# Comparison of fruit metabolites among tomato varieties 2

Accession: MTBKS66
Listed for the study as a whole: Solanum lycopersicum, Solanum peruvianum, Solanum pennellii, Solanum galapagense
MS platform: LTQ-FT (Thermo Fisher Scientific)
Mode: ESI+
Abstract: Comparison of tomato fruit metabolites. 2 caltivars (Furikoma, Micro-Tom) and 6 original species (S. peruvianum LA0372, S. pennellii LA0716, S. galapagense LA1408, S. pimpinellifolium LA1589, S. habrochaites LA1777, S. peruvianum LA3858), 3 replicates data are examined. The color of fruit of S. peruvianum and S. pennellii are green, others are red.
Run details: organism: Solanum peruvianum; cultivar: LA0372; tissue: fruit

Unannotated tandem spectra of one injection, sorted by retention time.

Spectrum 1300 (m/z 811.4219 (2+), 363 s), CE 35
```
666.1884 [11],
666.9396 [5],
680.2463 [49],
680.8754 [12],
722.8578 [14],
723.5421 [5],
727.8342 [5],
728.5793 [4],
736.4616 [25],
737.1552 [100],
788.5203 [23],
794.0731 [7],
995.5152 [4],
1066.4745 [7],
1164.5288 [7],
1165.5272 [17],
1166.5571 [5],
1222.5487 [10]
```

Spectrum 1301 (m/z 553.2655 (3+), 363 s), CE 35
```
425.6891 [19],
426.3582 [10],
451.3672 [13],
457.2178 [21],
460.9776 [17],
466.5039 [10],
468.1440 [13],
473.6870 [13],
481.2639 [14],
519.8166 [16],
529.5501 [15],
531.9272 [13],
532.6074 [22],
533.5853 [23],
538.2014 [16],
541.7526 [40],
575.2429 [22],
583.3633 [11],
621.7220 [14],
622.5754 [19],
630.6080 [16],
632.0551 [48],
676.5971 [41],
690.4761 [100],
691.4282 [14],
701.5441 [23],
733.0837 [29],
747.3506 [18]
```

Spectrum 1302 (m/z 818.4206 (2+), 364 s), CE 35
```
442.0754 [4],
472.3118 [6],
571.2624 [4],
642.3074 [6],
665.9935 [16],
680.0687 [51],
687.7648 [5],
722.5737 [14],
727.7051 [6],
735.6121 [4],
736.5232 [61],
744.6473 [15],
778.0138 [49],
786.5859 [100],
800.6722 [7],
801.4672 [12],
808.4181 [7],
994.4534 [12],
1065.4271 [15],
1066.6210 [5],
1164.5206 [35],
1165.5822 [20],
1221.5323 [16],
1222.5366 [6],
1358.5973 [8]
```

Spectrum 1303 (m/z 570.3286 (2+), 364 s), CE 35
```
483.0220 [5],
492.0041 [5],
505.9861 [7],
539.6266 [7],
541.5196 [100],
548.3873 [7],
561.5977 [13]
```

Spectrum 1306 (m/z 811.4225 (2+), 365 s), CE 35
```
666.2331 [9],
680.2791 [43],
681.0931 [11],
722.8150 [8],
723.5729 [5],
728.0834 [6],
736.9263 [100],
737.9333 [5],
788.5585 [17],
793.4415 [5],
794.1707 [6],
1066.5930 [5],
1164.4805 [8],
1165.5425 [16],
1166.4723 [5],
1222.5514 [6]
```

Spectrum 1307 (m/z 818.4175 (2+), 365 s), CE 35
```
439.9724 [5],
441.8062 [5],
472.2416 [8],
571.3449 [5],
642.3664 [4],
666.0375 [22],
680.0089 [53],
687.6953 [7],
722.5995 [14],
727.7044 [5],
736.4113 [63],
744.4819 [14],
777.7607 [35],
778.4498 [18],
786.5656 [100],
800.7154 [11],
801.5612 [14],
808.4771 [8],
994.4153 [11],
1065.4526 [16],
1066.5756 [7],
1136.4512 [4],
1164.5248 [42],
1165.5150 [15],
1221.4819 [13],
1222.5829 [6],
1358.5085 [9],
1359.5868 [4]
```

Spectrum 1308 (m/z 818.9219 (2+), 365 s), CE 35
```
442.0895 [10],
455.1592 [7],
472.2816 [16],
665.8141 [13],
666.4301 [19],
680.0436 [78],
681.0123 [12],
687.9912 [10],
722.6036 [24],
736.2991 [63],
736.9798 [57],
744.5524 [23],
777.7883 [46],
778.6646 [31],
786.3782 [100],
787.0487 [86],
801.0552 [28],
801.9271 [8],
808.3983 [8],
809.5372 [11],
994.3494 [15],
1065.4395 [25],
1066.4773 [15],
1164.4727 [61],
1165.4810 [36],
1221.4718 [17],
1222.5488 [15],
1358.5797 [7]
```

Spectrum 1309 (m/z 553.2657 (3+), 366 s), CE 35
```
425.8019 [33],
451.4692 [19],
457.1694 [30],
460.6501 [25],
468.1504 [24],
481.4024 [25],
489.7432 [29],
519.6893 [17],
527.8146 [16],
529.4756 [16],
533.1469 [17],
533.8925 [30],
538.4825 [36],
541.9053 [65],
575.5433 [71],
621.7717 [25],
622.4291 [23],
632.0743 [100],
676.4471 [40],
677.0930 [30],
680.4896 [16],
681.7233 [20],
690.2905 [100],
690.9391 [82],
701.5318 [32],
732.8362 [24],
733.5538 [19],
747.4161 [22]
```

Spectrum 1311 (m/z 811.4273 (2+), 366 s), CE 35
```
666.3237 [12],
666.9579 [6],
680.3942 [56],
681.3785 [5],
722.9118 [12],
728.0768 [5],
736.7561 [100],
737.4743 [31],
788.3209 [18],
789.0787 [8],
793.8813 [7],
1066.5253 [7],
1164.4880 [13],
1165.5208 [18],
1166.4760 [7],
1222.4448 [10]
```

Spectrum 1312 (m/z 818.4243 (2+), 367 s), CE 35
```
308.2638 [5],
442.0424 [6],
455.1850 [6],
472.1668 [8],
571.3166 [6],
665.8396 [13],
666.5613 [6],
680.0039 [67],
688.0272 [10],
722.5679 [16],
728.0555 [4],
736.5104 [72],
744.3945 [10],
777.4728 [9],
778.0870 [51],
786.6063 [100],
795.4811 [5],
800.9871 [15],
808.3478 [5],
994.3720 [13],
1065.4573 [20],
1066.5215 [6],
1164.4856 [41],
1165.5988 [18],
1221.5085 [11],
1222.5869 [6],
1358.5785 [7],
1359.5300 [5]
```

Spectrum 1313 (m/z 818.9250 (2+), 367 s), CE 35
```
439.9547 [5],
442.2341 [6],
472.1425 [7],
571.3823 [5],
666.0453 [16],
679.7335 [21],
680.4944 [26],
688.0427 [6],
722.8499 [7],
727.7123 [6],
736.5301 [71],
737.4338 [7],
744.5174 [13],
778.0308 [50],
786.6025 [100],
787.4987 [9],
800.8737 [6],
801.6162 [9],
994.3193 [10],
1065.3556 [16],
1066.3557 [7],
1164.5720 [37],
1165.6216 [19],
1166.6321 [5],
1221.5205 [9],
1222.5295 [10],
1358.5291 [7],
1359.5580 [5]
```

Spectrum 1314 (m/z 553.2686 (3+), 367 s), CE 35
```
425.7311 [17],
451.4688 [23],
457.1685 [34],
460.8401 [17],
466.4739 [16],
468.1368 [19],
481.1841 [15],
489.9229 [20],
519.9030 [25],
529.8922 [16],
532.6036 [21],
533.7104 [37],
538.2427 [15],
541.9429 [61],
547.6719 [12],
575.4993 [45],
622.0490 [39],
622.9455 [12],
630.6193 [16],
631.9954 [82],
676.5926 [60],
682.0806 [22],
690.3195 [100],
690.9565 [89],
701.6647 [45],
733.1122 [38],
746.9528 [27],
821.0751 [13]
```

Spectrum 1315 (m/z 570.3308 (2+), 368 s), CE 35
```
483.0034 [5],
492.0703 [6],
505.9988 [8],
539.3444 [4],
541.5687 [100],
548.4997 [4],
561.3450 [9],
561.9888 [4]
```

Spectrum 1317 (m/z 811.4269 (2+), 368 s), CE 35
```
666.5038 [15],
680.3630 [69],
681.3256 [4],
723.0273 [24],
728.4194 [5],
736.7761 [100],
737.5024 [40],
788.7273 [25],
793.7030 [11],
794.5761 [4],
1066.5520 [8],
1164.4843 [10],
1165.5125 [20],
1166.5331 [7],
1222.5967 [9]
```

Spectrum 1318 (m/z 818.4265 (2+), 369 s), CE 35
```
472.3087 [6],
571.3520 [5],
666.0212 [11],
679.9998 [43],
687.9797 [6],
722.3698 [6],
727.7711 [8],
736.3062 [30],
736.9665 [24],
744.3257 [14],
745.2034 [5],
777.7394 [33],
778.5189 [8],
786.5778 [100],
801.1041 [16],
801.9434 [5],
994.4111 [8],
1065.3732 [16],
1066.4274 [6],
1164.5016 [33],
1165.4629 [12],
1221.4580 [15],
1222.5684 [6],
1358.5900 [10]
```

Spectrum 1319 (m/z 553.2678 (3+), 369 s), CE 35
```
210.1366 [7],
251.1526 [14],
297.4261 [16],
369.2689 [11],
397.5426 [22],
406.2260 [17],
425.7819 [37],
457.0948 [34],
468.3189 [48],
472.2549 [66],
477.9246 [17],
481.1469 [19],
494.9571 [27],
535.2598 [44],
542.2335 [12],
593.3664 [30],
632.3122 [39],
639.6106 [25],
676.2943 [38],
680.4334 [20],
690.8372 [100],
691.5168 [12],
723.2600 [23],
779.9227 [8],
780.6738 [6],
862.2227 [6]
```

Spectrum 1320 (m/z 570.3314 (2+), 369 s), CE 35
```
282.0989 [17],
426.2771 [52],
542.2410 [38],
911.7643 [100]
```

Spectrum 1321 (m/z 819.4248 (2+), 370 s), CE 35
```
415.0831 [7],
555.1931 [9],
571.3740 [10],
619.0775 [6],
666.4715 [6],
680.0739 [31],
680.7014 [20],
688.4251 [8],
730.9958 [7],
735.9054 [7],
737.0294 [55],
744.7410 [19],
777.6953 [10],
778.4223 [31],
781.2606 [6],
786.7737 [100],
787.5804 [47],
788.2184 [19],
810.0308 [18],
994.5115 [9],
995.6071 [6],
1047.9707 [7],
1066.0459 [12],
1067.4983 [9],
1164.5281 [25],
1165.5497 [8],
1166.5206 [14],
1181.5917 [6]
```

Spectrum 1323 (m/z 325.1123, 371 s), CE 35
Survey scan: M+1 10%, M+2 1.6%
```
127.1460 [6],
144.9866 [9],
162.9852 [12],
253.0289 [9],
258.9962 [12],
271.0739 [26],
288.8542 [100],
307.0172 [7]
```

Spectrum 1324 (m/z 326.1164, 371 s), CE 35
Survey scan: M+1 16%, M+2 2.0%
```
145.0246 [7],
162.9598 [7],
164.0760 [6],
254.1520 [10],
260.1619 [6],
272.0686 [25],
289.0801 [10],
289.8382 [100],
308.1065 [7]
```

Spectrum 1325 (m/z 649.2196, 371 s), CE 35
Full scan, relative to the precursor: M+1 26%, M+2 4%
```
223.1161 [6],
253.2045 [5],
258.9747 [5],
271.0917 [16],
288.8846 [26],
324.9839 [100],
486.1093 [5],
486.7968 [5]
```

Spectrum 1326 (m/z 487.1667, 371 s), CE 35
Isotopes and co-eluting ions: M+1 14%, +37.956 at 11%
```
163.1296 [16],
253.1864 [6],
270.9702 [6],
288.7455 [23],
324.9683 [100]
```

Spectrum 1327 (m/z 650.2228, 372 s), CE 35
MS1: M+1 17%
```
223.0231 [10],
224.0409 [42],
247.0394 [16],
259.0739 [57],
272.0172 [77],
324.9467 [90],
326.0137 [100],
365.3323 [27],
421.2957 [66],
438.2623 [29],
488.2202 [61]
```

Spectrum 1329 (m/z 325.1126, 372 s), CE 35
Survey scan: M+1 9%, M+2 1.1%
```
127.1139 [8],
145.0431 [10],
163.0049 [15],
247.0402 [4],
252.9479 [11],
258.9152 [17],
270.9738 [30],
288.2461 [25],
288.9384 [100],
307.0850 [8]
```

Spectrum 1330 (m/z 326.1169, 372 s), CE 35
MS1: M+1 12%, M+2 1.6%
```
127.0112 [5],
128.1411 [5],
144.9024 [6],
146.0309 [6],
162.9298 [6],
163.9180 [7],
248.1180 [5],
254.0389 [14],
259.2975 [12],
260.0991 [7],
271.9197 [35],
282.1374 [7],
289.9972 [100],
308.1600 [7]
```

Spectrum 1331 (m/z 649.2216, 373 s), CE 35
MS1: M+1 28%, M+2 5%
```
223.1246 [4],
253.1514 [4],
271.0686 [6],
289.1392 [5],
324.9318 [100],
486.5474 [11]
```

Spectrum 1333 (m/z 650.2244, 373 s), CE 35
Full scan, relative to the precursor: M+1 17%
```
241.2153 [39],
272.0481 [25],
289.0813 [58],
325.1177 [17],
325.9625 [100],
458.1747 [22],
489.1883 [39],
542.4605 [5],
548.1201 [9],
593.3071 [17],
619.3804 [46],
632.2397 [9]
```

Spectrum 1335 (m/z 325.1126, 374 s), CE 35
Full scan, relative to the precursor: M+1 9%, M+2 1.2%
```
127.0983 [9],
145.1020 [9],
162.9290 [14],
253.0175 [11],
258.7915 [17],
271.0349 [32],
288.2601 [21],
288.9155 [100],
306.9775 [8]
```

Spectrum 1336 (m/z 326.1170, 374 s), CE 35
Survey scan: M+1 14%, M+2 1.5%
```
127.0840 [4],
145.0211 [6],
146.0733 [5],
163.0348 [7],
163.9349 [7],
254.0294 [15],
259.1492 [14],
259.9681 [14],
272.1011 [36],
282.1132 [19],
290.0677 [100],
308.0280 [14]
```

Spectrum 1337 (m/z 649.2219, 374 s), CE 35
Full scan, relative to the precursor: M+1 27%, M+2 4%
```
270.9540 [7],
288.3024 [5],
289.0270 [12],
325.0590 [100],
486.5078 [7]
```
